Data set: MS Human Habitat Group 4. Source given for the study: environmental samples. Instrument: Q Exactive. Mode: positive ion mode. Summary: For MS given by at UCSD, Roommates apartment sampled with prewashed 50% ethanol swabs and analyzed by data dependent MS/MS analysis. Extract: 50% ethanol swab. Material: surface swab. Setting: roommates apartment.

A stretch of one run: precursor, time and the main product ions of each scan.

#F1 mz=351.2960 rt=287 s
strong (>30%): 351.2978 290.2451
medium (5-30%): 291.2483
weak (<5%): 336.2741 292.2589 136.0733 122.0577 109.0502 82.0269

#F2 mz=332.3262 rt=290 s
strong (>30%): 270.2692
medium (5-30%): 271.2719 269.2663 268.2630
weak (<5%): 332.3243

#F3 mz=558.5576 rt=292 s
strong (>30%): 329.3155 268.2629
medium (5-30%): 330.3187 269.2662
weak (<5%): 230.2473

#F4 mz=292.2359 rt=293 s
strong (>30%): 256.2629
medium (5-30%): 257.2662 255.2872 254.2838
weak (<5%): 238.2525 176.1066

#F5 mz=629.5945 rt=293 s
strong (>30%): 329.3156 301.2843 268.2630 240.2317
medium (5-30%): 330.3188 302.2878 269.2663 241.2351 227.1271 125.0961
weak (<5%): 189.1119 133.0859 109.1013 107.0857 97.1015 95.0859 89.0601 81.0704

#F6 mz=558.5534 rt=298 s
strong (>30%): 329.3156 268.2630
medium (5-30%): 330.3188 269.2663
weak (<5%): 230.2475

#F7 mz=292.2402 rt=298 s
strong (>30%): 256.2629
medium (5-30%): 292.2393 257.2662 255.2872 254.2838
weak (<5%): 238.2524

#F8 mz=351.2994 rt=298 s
strong (>30%): 351.2975 290.2450
medium (5-30%): 336.2742 291.2482
weak (<5%): 292.2590 136.0731 95.0859 81.0704

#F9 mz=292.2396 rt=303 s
strong (>30%): 292.2389 256.2630
medium (5-30%): 257.2663 97.1028 83.0872
weak (<5%): 254.2837 238.2524 95.0872 84.0825 81.0716

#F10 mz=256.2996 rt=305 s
strong (>30%): 256.2994
weak (<5%): 240.2677

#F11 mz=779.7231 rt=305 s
strong (>30%): 256.2994
medium (5-30%): 258.2787 257.3026 256.2738
weak (<5%): 89.0601

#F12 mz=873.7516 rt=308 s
strong (>30%): 304.2994
medium (5-30%): 305.3026 212.2370 91.0546
weak (<5%): 89.0601

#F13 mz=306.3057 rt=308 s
strong (>30%): 306.3058 213.2403 92.0579 91.0546
medium (5-30%): 214.2437 212.2369 93.0612

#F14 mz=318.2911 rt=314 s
strong (>30%): 282.3150
medium (5-30%): 284.2941 283.3183 282.2855
weak (<5%): 91.0546

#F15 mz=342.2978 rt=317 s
strong (>30%): 163.0750 105.0337
medium (5-30%): 324.2889 297.2974 296.2942 240.2317 226.2160 164.0784 106.0370
weak (<5%): 342.2989 325.2960 200.1640 109.1013 95.0859 83.0860 81.0703

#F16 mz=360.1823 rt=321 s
strong (>30%): 163.0750 105.0337
medium (5-30%): 164.0784
weak (<5%): 106.0370

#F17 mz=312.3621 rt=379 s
strong (>30%): 312.3618
medium (5-30%): 268.2630
weak (<5%): 283.2869 282.2829 269.2666 268.2362 268.2229 239.1489 133.0874 91.0555 89.0609 87.0453 86.0980 85.1017

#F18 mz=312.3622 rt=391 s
strong (>30%): 312.3619
medium (5-30%): 268.2631
weak (<5%): 269.2668 268.2230 239.1492 133.0871 91.0556 89.0602 86.0976 85.1016

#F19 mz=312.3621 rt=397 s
strong (>30%): 312.3618
medium (5-30%): 268.2629
weak (<5%): 269.2665 268.2359 239.1522 149.0247 133.0874 91.0554 89.0610 85.1016

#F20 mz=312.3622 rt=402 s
strong (>30%): 312.3618
medium (5-30%): 268.2630
weak (<5%): 282.2825 269.2663 268.2360 268.2228 267.1472 239.1484 133.0873 91.0555 89.0610 85.1016

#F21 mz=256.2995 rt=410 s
strong (>30%): 256.2995
weak (<5%): 240.2696 239.1521 216.1274 215.1082 214.1121 212.2036 200.2030 190.1108 183.1768 176.0952 175.0980 174.0789 173.0845 161.0831 149.0840 136.0883 135.0677 134.0727 122.0728 110.0724 109.1028 97.1023 95.0870 95.0617 89.0608 85.1024 83.0865

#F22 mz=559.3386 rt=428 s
strong (>30%): 279.0266 222.9643
medium (5-30%): 335.0895 281.0236 280.0295 224.9641 223.9678 204.9570 149.0958 128.9244 127.0227
weak (<5%): 447.3449 336.0992 278.9835 261.0205 222.9443 188.9794 183.0857 151.1127 133.0873 117.0923 95.0506 89.0610 87.0453 85.0770

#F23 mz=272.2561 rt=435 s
strong (>30%): 241.2354 240.2316
medium (5-30%): 255.2549 255.2352 254.2517 232.0721 212.2008 201.1666 174.0109 165.0083 150.1022 112.0878 111.0814 110.0725 109.1026 97.0657 95.0869 90.0560 85.1023 81.0712
weak (<5%): 256.2384 242.2419 230.1438 190.1108 146.9991 136.0876 109.0773 97.0771

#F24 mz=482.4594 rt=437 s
strong (>30%): 226.2162
medium (5-30%): 254.2473 244.2268 227.2196
weak (<5%): 245.2298 227.2014 198.1855

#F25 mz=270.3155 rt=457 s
strong (>30%): 270.3148 240.2317
medium (5-30%): 254.2472 241.2347 230.2513
weak (<5%): 255.2345 240.1971 230.1437 229.1237 189.1151 188.0959 147.0684 137.0833 136.0884 135.0027 110.0725 109.1028 95.0859 85.1025

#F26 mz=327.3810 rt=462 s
strong (>30%): 327.3806
medium (5-30%): 268.2628 186.2213
weak (<5%): 187.2247 184.2053 90.9770 85.1016

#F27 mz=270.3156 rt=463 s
strong (>30%): 270.3150 240.2318
medium (5-30%): 254.2473 241.2352 230.2477
weak (<5%): 240.1975 230.1429 158.1924 148.0885 147.0680 135.0026 110.0723 109.1020 95.0860 85.1024

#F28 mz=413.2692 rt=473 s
strong (>30%): 413.2663 374.1220 317.0562
medium (5-30%): 366.8396 344.7995 333.0933 330.1206 310.8513 308.8142 301.1454 292.0649 283.0278 275.8510 217.9919 149.0617 133.0868 125.0727 124.0882 105.0347 89.0607 84.9608

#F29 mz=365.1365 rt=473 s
strong (>30%): 365.1355 338.8031 320.2947 90.9771
medium (5-30%): 356.8167 343.8837 338.8383 336.8092 326.8222 321.2999 320.7955 318.9294 318.7988 308.8107 304.8200 300.8281 294.8172 290.8854 290.8437 289.8360 288.8263 272.8771 250.8264 224.9407 220.9375 220.9089 206.9305 84.9607

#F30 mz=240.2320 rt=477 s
strong (>30%): 240.2319 236.8820 231.8992 208.8833
medium (5-30%): 234.9046 229.9066 226.8977 224.8808 220.8870 218.8702 217.9608 216.8918 213.8908 206.8708 200.2040 195.1226 194.9457 190.8748 177.9813 159.9710 155.9748 133.0873 131.9757 113.9652 95.0868 90.9777 89.0611 84.9601
